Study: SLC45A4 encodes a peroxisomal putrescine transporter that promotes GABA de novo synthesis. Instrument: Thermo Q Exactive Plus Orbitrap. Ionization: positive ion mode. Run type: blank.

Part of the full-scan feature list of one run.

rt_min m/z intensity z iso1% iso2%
1.62 256.964 4.3e5 - - -
1.62 299.970 3.7e5 - - -
1.62 424.024 2.7e5 1 35 -
1.62 143.995 2.6e5 - - -
1.62 196.952 2.4e5 - - -
1.62 309.041 2.3e5 1 34 -
1.62 240.986 2.1e5 - - -
1.62 307.062 1.7e6 1 28 25
1.62 343.010 2.2e5 - - -
1.63 379.993 1.1e6 - - -
1.63 364.016 9.7e5 1 22 -
1.63 340.996 7.0e5 - - -
1.63 139.018 3.3e5 - - -
1.63 348.038 3.0e5 - - -
1.63 158.012 1.0e6 - - -
1.63 183.061 7.8e5 - - -
1.63 125.025 2.0e5 - - -
1.64 105.043 9.2e5 - - -
1.64 183.024 4.4e5 - - -
1.64 278.955 2.8e5 - - -
1.64 195.031 2.4e5 - - -
1.64 165.001 2.3e5 - - -
1.64 243.045 1.9e5 - - -
1.64 199.039 1.4e6 - - -
1.64 237.979 6.1e5 - - -
1.64 203.223 2.1e5 - - -
1.65 142.035 3.3e5 - - -
1.66 204.016 4.5e5 - - -
1.66 202.994 1.9e5 - - -
1.66 241.049 2.4e7 1 9 1
1.66 222.005 9.4e6 1 7 -
1.66 199.999 1.2e6 - - -
1.66 245.042 5.5e5 - - -
1.66 120.966 3.3e5 - - -
1.66 126.022 2.1e5 - - -
1.67 359.991 2.5e5 - - -
1.68 227.069 1.3e6 - - -
1.68 358.012 1.2e6 - - -
1.68 282.025 2.2e5 - - -
1.69 299.040 2.1e5 - - -
1.69 218.033 1.3e6 - - -
1.69 100.076 6.9e5 - - -
1.69 198.989 2.3e5 - - -
1.70 225.072 8.9e6 1 12 2
1.70 244.066 5.9e5 - - -
1.70 420.970 3.8e5 - - -
1.70 342.034 9.7e5 1 19 -
1.70 240.999 6.1e5 - - -
1.70 398.988 2.9e5 - - -
1.70 239.977 2.4e5 - - -
1.70 344.014 2.1e5 - - -
1.71 260.044 3.5e6 1 9 -
1.72 146.081 2.5e5 - - -
1.72 316.985 2.0e5 - - -
1.72 200.023 1.8e7 - - -
1.72 184.045 4.8e6 - - -
1.72 180.978 2.1e6 - - -
1.72 158.996 7.2e5 - - -
1.72 202.056 7.0e5 - - -
1.72 154.946 3.0e5 - - -
1.72 176.996 2.3e5 - - -
1.72 304.008 2.0e5 - - -
1.74 201.026 1.3e6 - - -
1.74 186.043 7.3e5 - - -
1.74 219.017 4.5e5 - - -
1.74 247.166 1.9e5 - - -
1.74 144.982 3.7e6 1 4 -
1.74 217.104 5.1e5 - - -
1.75 175.001 5.9e5 - - -
1.75 185.045 5.0e5 - - -
1.75 208.025 4.6e5 - - -
1.75 162.009 3.2e5 - - -
1.78 206.027 3.2e6 1 11 -
1.78 262.981 1.7e6 - - -
1.78 146.980 1.7e6 1 5 -
1.78 152.948 6.1e5 - - -
1.78 235.913 4.7e5 - - -
1.78 189.019 3.0e5 - - -
1.78 185.049 1.9e5 - - -
1.79 323.002 2.5e5 1 24 -
1.79 404.993 2.8e5 - - -
1.80 322.005 2.5e5 - - -
1.81 247.003 1.0e6 - - -
1.82 149.013 2.5e5 - - -
1.83 179.994 3.0e5 - - -
1.84 111.117 2.0e5 - - -
1.84 233.914 5.0e5 - - -
1.85 102.055 1.9e5 - - -
1.87 205.993 2.1e5 - - -
2.15 204.995 1.5e6 - - -
2.15 208.990 5.8e5 - - -
2.15 203.995 4.6e5 - - -
2.15 329.006 1.9e5 - - -
2.16 186.995 6.2e5 - - -
2.19 206.992 8.3e5 - - -
2.19 344.984 1.9e5 - - -
2.19 273.167 2.4e5 - - -
2.23 383.203 6.4e5 - - -
2.23 294.154 5.3e5 - - -
2.23 378.248 2.4e6 1 20 -
2.23 360.180 7.7e5 - - -
2.23 215.125 6.9e5 1 11 -
2.23 261.109 5.3e5 1 15 -
2.25 114.092 3.2e6 1 7 -
2.25 193.143 8.9e5 1 9 -
2.25 210.170 6.4e5 - - -
2.25 178.986 4.9e5 - - -
2.25 406.279 4.5e5 1 22 -
2.25 157.083 3.3e5 - - -
2.25 102.034 2.9e5 - - -
2.25 207.017 2.4e5 - - -
2.25 122.547 2.1e5 - - -
2.25 94.046 2.1e5 - - -
2.26 193.002 7.2e5 1 6 40
2.26 225.029 2.5e5 - - -
2.26 169.002 1.9e5 - - -
2.28 219.174 6.8e5 1 16 -
2.28 288.289 3.5e5 1 20 -
2.28 228.232 2.6e5 - - -
2.28 274.274 1.9e5 - - -
2.28 200.201 8.3e5 1 14 -
2.28 152.107 4.2e5 - - -
2.28 230.247 2.9e5 - - -
2.28 244.263 2.8e5 1 17 -
2.28 650.438 2.2e5 1 41 -
2.28 89.071 2.0e5 - - -
2.28 312.362 2.0e5 1 26 -
2.29 130.159 9.0e5 1 9 -
2.29 344.227 3.8e5 - - -
2.29 195.122 5.4e6 1 9 1
2.29 212.149 2.5e6 1 9 -
2.29 256.175 1.6e6 1 10 -
2.29 101.108 8.2e5 - - -
2.29 300.201 7.6e5 1 11 -
2.29 261.130 6.1e5 1 12 -
2.29 156.138 2.9e5 - - -
2.29 388.253 1.9e5 - - -
2.30 217.104 3.6e6 1 8 -
2.30 239.148 7.6e5 1 10 -
2.30 240.180 7.3e5 1 9 -
2.30 233.078 3.1e5 - - -
2.33 196.154 6.2e5 1 8 -
2.33 173.078 3.6e6 1 6 -
2.33 151.096 3.2e6 1 7 -
2.34 168.123 2.6e6 1 8 -
2.34 189.052 2.1e5 - - -
2.37 129.052 2.7e5 - - -
2.37 379.993 4.0e5 - - -
2.43 364.016 4.7e5 - - -
2.43 322.005 1.9e5 - - -
2.43 158.996 2.1e5 - - -
2.44 338.967 4.3e5 - - -
2.48 201.026 3.6e5 - - -
2.50 260.044 4.3e5 - - -
2.58 218.033 3.6e5 - - -
2.58 420.970 2.0e5 - - -
2.60 166.051 1.9e6 - - -
2.61 322.989 2.5e5 - - -
2.61 404.992 2.0e5 1 25 -
2.69 166.051 1.9e6 - - -
2.72 166.051 2.0e6 - - -
2.85 136.062 1.0e6 - - -
2.98 268.104 2.3e5 - - -
3.00 84.081 3.1e5 - - -
3.49 166.051 2.1e6 - - -
3.57 84.081 2.8e5 - - -
4.00 166.054 3.9e5 - - -
4.10 325.019 3.2e5 - - -
4.14 339.017 1.0e6 - - -
4.15 166.051 2.3e6 - - -
4.15 307.062 1.1e6 - - -
4.15 227.069 4.7e5 - - -
4.15 226.072 3.6e5 - - -
4.15 342.034 1.9e5 1 20 -
4.16 282.013 6.9e5 1 12 -
4.16 297.991 9.2e5 - - -
4.16 281.029 4.6e5 - - -
4.17 323.039 1.8e6 1 18 14
4.17 309.059 2.9e5 - - -
4.17 440.002 2.3e5 - - -
4.19 184.045 1.8e6 - - -
4.20 142.035 2.7e5 1 15 -
4.21 309.041 2.0e5 1 34 -
4.22 308.063 3.2e5 - - -
4.22 185.045 1.9e5 1 19 -
4.23 166.051 2.3e6 - - -
4.25 225.072 3.2e6 - - -
4.25 186.043 2.6e5 - - -
4.26 340.996 2.2e5 - - -
4.30 166.054 4.3e5 - - -
4.43 166.054 3.8e5 - - -
4.47 202.056 2.9e5 - - -
4.59 332.149 4.8e5 - - -
4.70 166.054 4.1e5 - - -
4.72 102.128 7.5e5 - - -
4.96 184.003 2.0e5 - - -
5.00 169.038 2.2e5 - - -
5.17 244.190 2.4e5 1 16 -
5.19 406.279 5.2e5 1 24 -
5.20 284.185 2.0e5 - - -
